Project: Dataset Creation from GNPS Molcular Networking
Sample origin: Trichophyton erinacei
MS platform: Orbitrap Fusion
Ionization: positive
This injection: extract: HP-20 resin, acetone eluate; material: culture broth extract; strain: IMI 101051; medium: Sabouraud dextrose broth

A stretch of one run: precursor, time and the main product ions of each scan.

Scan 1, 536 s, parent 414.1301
141.120:5 169.084:15 244.136:98 245.190:4 268.176:7 301.099:8 311.142:16 339.199:100 340.257:8 396.029:6

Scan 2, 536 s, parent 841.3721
414.245:39 598.366:33 682.414:19 709.235:24 743.154:22 767.394:31 787.833:30 798.257:25 804.212:46 805.352:53 806.268:48 810.044:20 822.238:100 823.268:92 824.308:75 825.659:27 831.485:42 832.266:30

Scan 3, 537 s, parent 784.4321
284.840:9 486.350:29 504.204:8 598.408:11 609.371:9 614.179:18 615.299:13 620.262:17 621.198:9 655.296:9 671.357:10 710.026:10 722.203:34 756.197:37 757.371:19 766.296:84 767.413:100 768.195:15

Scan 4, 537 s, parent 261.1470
195.065:66 196.048:5 218.115:8 219.136:40 220.122:6 232.174:6 233.140:100 234.116:20 243.085:27 244.049:6 246.046:12

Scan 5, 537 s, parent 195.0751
167.119:100 168.013:12 185.067:23 188.122:4 190.101:11 191.111:4

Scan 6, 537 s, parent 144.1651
87.992:5 98.019:5 115.924:16 117.121:100 127.106:14 130.941:7 139.155:8 140.137:16

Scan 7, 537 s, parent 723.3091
480.231:27 535.147:29 552.176:21 608.283:52 609.223:43 657.230:18 658.217:20 668.255:18 686.226:29 687.194:49 688.247:32 694.254:21 695.265:19 704.256:70 705.210:100 706.148:76 713.006:28 713.930:35

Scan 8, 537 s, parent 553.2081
189.042:26 286.175:75 287.129:14 343.154:35 365.195:22 383.087:14 422.131:40 450.190:45 451.169:16 456.207:100 457.129:30 466.125:31 478.142:15 507.249:21 524.207:30 525.139:20 535.262:64 536.189:32

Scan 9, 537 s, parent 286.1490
86.025:6 116.089:66 143.033:16 144.175:3 171.068:100 172.101:8 173.095:34 173.932:4 189.067:43 189.847:3 268.096:4

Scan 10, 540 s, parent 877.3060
387.182:10 406.163:6 415.301:4 463.168:14 640.378:4 702.227:4 730.241:29 731.247:4 849.364:100 850.284:27 859.259:5

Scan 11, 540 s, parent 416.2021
171.115:9 242.108:26 245.997:3 313.182:36 314.157:8 341.144:100 342.158:18 398.168:4

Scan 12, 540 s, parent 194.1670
69.979:4 80.991:4 86.039:3 96.035:3 98.104:17 110.087:5 138.081:49 148.121:8 149.071:6 150.108:8 164.107:8 165.058:100 166.087:85 167.068:9 175.095:7 176.018:3 179.071:9

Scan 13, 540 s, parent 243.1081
172.067:100 173.097:12 198.068:77 199.035:6 200.083:58 201.057:7 216.014:15 217.004:4 226.051:21

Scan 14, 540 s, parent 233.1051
86.096:82 120.113:100 120.966:5 144.062:6 170.066:74 171.055:7 173.108:14 187.102:26 188.117:33 203.040:5 205.084:8 214.020:5 215.135:25 216.034:6

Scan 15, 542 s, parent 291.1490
118.090:8 128.064:19 145.983:5 159.095:4 160.049:3 174.077:100 245.128:67 254.117:3 260.094:6 272.087:10 273.139:7 274.112:23

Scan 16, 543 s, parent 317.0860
217.041:4 271.116:100 272.077:15 288.192:3 289.138:8 298.145:5 299.116:18 300.133:5

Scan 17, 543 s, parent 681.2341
268.110:9 286.143:96 287.125:7 311.171:18 339.082:25 340.000:7 343.169:19 368.147:12 378.094:21 396.153:79 397.157:13 493.207:65 494.090:18 511.212:100 512.158:26 568.229:10 606.263:17 663.261:21

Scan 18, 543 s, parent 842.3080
339.261:12 503.030:7 543.209:8 575.075:10 655.002:4 672.196:17 673.234:10 677.230:7 713.275:12 729.292:13 745.321:5 785.329:6 796.385:5 813.243:7 814.353:56 815.353:31 824.291:100 825.216:42

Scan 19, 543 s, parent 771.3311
516.228:5 544.046:6 601.205:10 658.235:6 659.311:6 674.261:8 696.282:6 735.293:3 743.366:12 753.329:100 754.249:31 755.375:6

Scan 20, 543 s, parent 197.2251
84.106:15 86.083:50 113.061:21 129.046:83 141.066:100 152.096:5

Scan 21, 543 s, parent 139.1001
55.051:4 81.019:6 83.003:5 93.113:5 95.090:40 97.066:28 110.090:5 111.071:25 121.075:100

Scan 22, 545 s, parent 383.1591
183.107:100 184.114:9 185.117:3 211.142:69 212.121:9 237.151:3 268.198:43 269.186:8 270.092:9 286.137:27 308.136:5 311.148:37 312.191:9 337.247:4 355.240:13 365.188:3

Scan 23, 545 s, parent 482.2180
167.120:3 183.128:5 268.100:10 323.275:4 337.116:81 338.039:21 365.166:69 366.095:14 369.167:11 370.113:5 383.282:25 384.164:11 436.212:68 437.165:15 454.208:47 455.281:17 464.224:100 465.231:21

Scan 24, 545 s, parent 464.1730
277.107:5 323.083:16 351.130:26 362.156:5 367.156:7 377.161:7 379.117:6 390.265:9 391.182:33 392.281:6 395.162:28 396.029:6 419.191:30 420.192:7 436.224:100 437.183:20 446.160:5 447.171:8

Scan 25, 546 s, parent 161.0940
67.907:36 94.052:19 106.072:4 131.080:5 133.082:100 134.010:7

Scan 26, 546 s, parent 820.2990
472.260:25 473.217:6 488.256:6 566.202:25 568.280:6 596.286:53 597.272:15 632.274:18 676.283:6 754.233:51 755.244:13 766.320:5 783.498:9 784.258:100 785.212:23 801.275:6 802.226:23 803.366:6

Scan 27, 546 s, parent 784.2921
285.044:4 313.126:7 472.281:22 483.202:15 484.120:4 568.214:23 569.173:6 578.171:5 596.190:100 597.217:24 766.282:14 767.252:5

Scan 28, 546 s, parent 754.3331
283.153:4 284.212:3 453.089:22 454.159:10 472.246:10 473.167:9 538.271:31 539.310:12 566.193:100 567.109:34

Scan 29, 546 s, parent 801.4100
535.255:13 576.271:17 581.129:12 612.176:21 613.160:27 644.285:12 670.284:12 734.228:12 757.384:16 765.374:16 766.207:21 768.225:19 774.176:15 779.751:12 782.300:100 783.384:49 784.329:38 791.809:18

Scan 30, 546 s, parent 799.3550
465.225:25 612.392:20 621.419:28 655.120:17 656.358:18 686.278:18 693.552:19 702.230:26 717.527:21 723.011:16 733.342:17 736.438:21 753.995:27 761.916:20 780.354:64 781.217:86 782.260:100 783.222:19
